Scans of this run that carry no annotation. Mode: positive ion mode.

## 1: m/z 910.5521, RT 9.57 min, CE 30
mz_values <- c(184.0735, 219.7701, 409.9842, 642.9925, 645.4874, 769.4797)
intensity_values <- c(436, 297, 315, 281, 1000, 706)

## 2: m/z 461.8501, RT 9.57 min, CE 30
mz_values <- c(65.8941, 114.6947, 141.2921, 202.9485, 296.9791)
intensity_values <- c(935, 950, 994, 1000, 906)

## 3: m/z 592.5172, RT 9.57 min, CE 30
mz_values <- c(131.0656, 341.3347, 442.2624, 461.7715)
intensity_values <- c(798, 861, 1000, 782)

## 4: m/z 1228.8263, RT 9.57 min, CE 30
mz_values <- c(341.1782, 409.3808, 504.3450, 514.3002, 524.3112, 525.3254, 623.4989, 844.5181)
intensity_values <- c(322, 181, 577, 213, 1000, 228, 247, 275)

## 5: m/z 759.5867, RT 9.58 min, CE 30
mz_values <- c(184.0731, 185.0765, 186.0774, 570.5498)
intensity_values <- c(1000, 325, 231, 152)

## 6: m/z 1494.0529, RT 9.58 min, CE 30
mz_values <- c(184.0732, 185.0779, 807.5761, 808.5689)
intensity_values <- c(1000, 95, 72, 43)

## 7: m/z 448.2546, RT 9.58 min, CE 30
mz_values <- c(53.5305, 55.2182, 119.2291)
intensity_values <- c(907, 1000, 935)

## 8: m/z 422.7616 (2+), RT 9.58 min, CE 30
mz_values <- c(113.8598, 157.4426, 238.3101, 291.6460, 341.1809, 342.1825, 359.1806, 485.7491, 488.7501, 504.3460)
intensity_values <- c(250, 240, 264, 233, 1000, 353, 233, 315, 260, 591)

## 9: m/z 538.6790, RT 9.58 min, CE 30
mz_values <- c(69.4086, 198.9677)
intensity_values <- c(1000, 866)

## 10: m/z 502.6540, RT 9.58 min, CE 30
mz_values <- c(59.5108, 65.7514, 83.5075, 134.7591)
intensity_values <- c(1000, 877, 734, 994)

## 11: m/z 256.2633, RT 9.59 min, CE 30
mz_values <- c(73.9188, 151.0757, 250.2618, 256.2633)
intensity_values <- c(140, 143, 133, 1000)

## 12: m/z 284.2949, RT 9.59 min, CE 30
mz_values <- c(62.9491, 65.5646, 74.9441, 79.1831, 115.7072, 284.2954)
intensity_values <- c(261, 259, 253, 283, 284, 1000)

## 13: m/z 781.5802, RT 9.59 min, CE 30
mz_values <- c(184.0733)
intensity_values <- c(1000)

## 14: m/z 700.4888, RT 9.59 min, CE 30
mz_values <- c(343.0363, 426.0599, 559.4714, 687.9821)
intensity_values <- c(217, 277, 1000, 254)

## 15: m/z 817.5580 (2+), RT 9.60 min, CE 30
mz_values <- c(184.0732, 185.0776, 524.3137, 634.4912, 645.4853, 646.4894, 758.4871, 769.4749, 806.5674, 817.5624, 828.5535, 829.5522)
intensity_values <- c(1000, 50, 95, 83, 274, 84, 44, 137, 70, 57, 143, 51)

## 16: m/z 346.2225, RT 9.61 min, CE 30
mz_values <- c(116.9809, 178.8839, 258.1786, 269.9966)
intensity_values <- c(1000, 972, 963, 923)

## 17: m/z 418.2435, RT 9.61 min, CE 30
mz_values <- c(51.8837, 73.0259, 90.7166, 95.3266, 138.6277, 202.3143, 373.9791)
intensity_values <- c(788, 856, 850, 829, 799, 751, 1000)

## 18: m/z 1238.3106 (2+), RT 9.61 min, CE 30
mz_values <- c(184.0728, 198.0891, 199.7681, 228.3051, 504.3459, 505.3480, 524.3170, 525.3144, 1238.3064)
intensity_values <- c(920, 203, 157, 163, 645, 207, 1000, 363, 262)

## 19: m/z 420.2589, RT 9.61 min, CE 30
mz_values <- c(53.0425, 57.4055, 62.3226, 65.6171, 82.7674, 293.4842, 334.1750)
intensity_values <- c(927, 935, 929, 949, 1000, 893, 984)

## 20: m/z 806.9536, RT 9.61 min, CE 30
mz_values <- c(184.0733)
intensity_values <- c(1000)

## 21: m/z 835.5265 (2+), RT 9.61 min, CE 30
mz_values <- c(184.0727, 185.0775, 250.8181, 297.4629, 504.3429, 524.3169, 525.3198, 790.0934, 1469.5309)
intensity_values <- c(1000, 222, 175, 191, 637, 898, 256, 200, 205)

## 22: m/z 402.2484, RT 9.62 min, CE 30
mz_values <- c(75.4731, 84.1033, 161.6068, 164.3520, 203.5447)
intensity_values <- c(833, 833, 812, 862, 1000)

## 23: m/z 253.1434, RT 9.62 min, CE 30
mz_values <- c(53.0306, 73.0583, 78.8939, 243.1869)
intensity_values <- c(995, 810, 1000, 795)

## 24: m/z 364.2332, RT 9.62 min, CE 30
mz_values <- c(66.2740, 73.9871, 104.9594, 168.5969, 209.2185, 220.6775)
intensity_values <- c(756, 842, 756, 1000, 827, 891)

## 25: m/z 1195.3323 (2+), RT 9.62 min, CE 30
mz_values <- c(184.0742, 210.1404)
intensity_values <- c(1000, 281)

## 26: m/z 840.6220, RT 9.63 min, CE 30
mz_values <- c(184.0732, 782.5709)
intensity_values <- c(1000, 60)

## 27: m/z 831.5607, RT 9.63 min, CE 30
mz_values <- c(146.9822, 184.0731, 185.0779, 276.8417, 321.2504, 458.6668, 646.4865, 647.4966, 648.4973, 772.5070)
intensity_values <- c(163, 1000, 48, 49, 44, 44, 63, 117, 242, 69)

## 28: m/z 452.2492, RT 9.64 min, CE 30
mz_values <- c(77.9581, 106.4147, 173.7710, 180.3756)
intensity_values <- c(1000, 790, 774, 910)

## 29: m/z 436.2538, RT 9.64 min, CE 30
mz_values <- c(56.4937, 58.4331, 58.7059, 62.6438, 78.6896, 90.8400, 149.0239, 209.4624, 294.7599)
intensity_values <- c(468, 369, 407, 451, 462, 403, 1000, 387, 481)

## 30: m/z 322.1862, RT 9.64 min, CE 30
mz_values <- c(52.8436, 64.5118, 76.1804)
intensity_values <- c(1000, 760, 723)

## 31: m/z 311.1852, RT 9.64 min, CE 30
mz_values <- c(63.1579, 65.6815, 68.2213, 94.9815, 97.2903, 123.0808, 227.5751)
intensity_values <- c(859, 695, 688, 771, 722, 1000, 712)

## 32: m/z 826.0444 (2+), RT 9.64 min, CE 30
mz_values <- c(151.3953, 184.0735, 240.5264, 243.1141, 504.3458, 524.3120)
intensity_values <- c(121, 1000, 161, 121, 195, 202)

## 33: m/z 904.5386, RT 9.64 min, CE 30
mz_values <- c(96.0897, 100.8776, 129.4775, 504.3451)
intensity_values <- c(842, 814, 706, 1000)

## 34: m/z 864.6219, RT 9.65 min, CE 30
mz_values <- c(184.0732, 806.5668)
intensity_values <- c(1000, 67)

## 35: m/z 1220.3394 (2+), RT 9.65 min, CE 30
mz_values <- c(184.0724, 415.5123, 645.4777, 646.4995, 829.5627)
intensity_values <- c(1000, 168, 269, 338, 304)

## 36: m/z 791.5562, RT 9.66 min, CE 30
mz_values <- c(146.9819, 184.0727, 575.5034)
intensity_values <- c(214, 1000, 251)

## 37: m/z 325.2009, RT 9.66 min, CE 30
mz_values <- c(58.3145, 62.4261, 63.5350, 68.2726, 138.8029, 299.5349)
intensity_values <- c(1000, 879, 965, 942, 892, 976)

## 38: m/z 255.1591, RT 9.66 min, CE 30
mz_values <- c(68.2773, 75.4443, 111.0444, 216.8902)
intensity_values <- c(892, 945, 1000, 836)

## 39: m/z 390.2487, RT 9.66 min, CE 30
mz_values <- c(71.0852, 92.9258, 149.0230, 167.0339, 300.2779)
intensity_values <- c(278, 185, 1000, 180, 229)

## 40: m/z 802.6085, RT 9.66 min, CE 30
mz_values <- c(86.0966, 146.9823, 184.0732, 619.4697, 743.4680, 744.5436)
intensity_values <- c(63, 67, 1000, 110, 41, 43)

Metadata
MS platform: Thermo Orbitrap ID-X Tribrid
Run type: pooled QC
Method: positive mode lipidomics, C18
Sample: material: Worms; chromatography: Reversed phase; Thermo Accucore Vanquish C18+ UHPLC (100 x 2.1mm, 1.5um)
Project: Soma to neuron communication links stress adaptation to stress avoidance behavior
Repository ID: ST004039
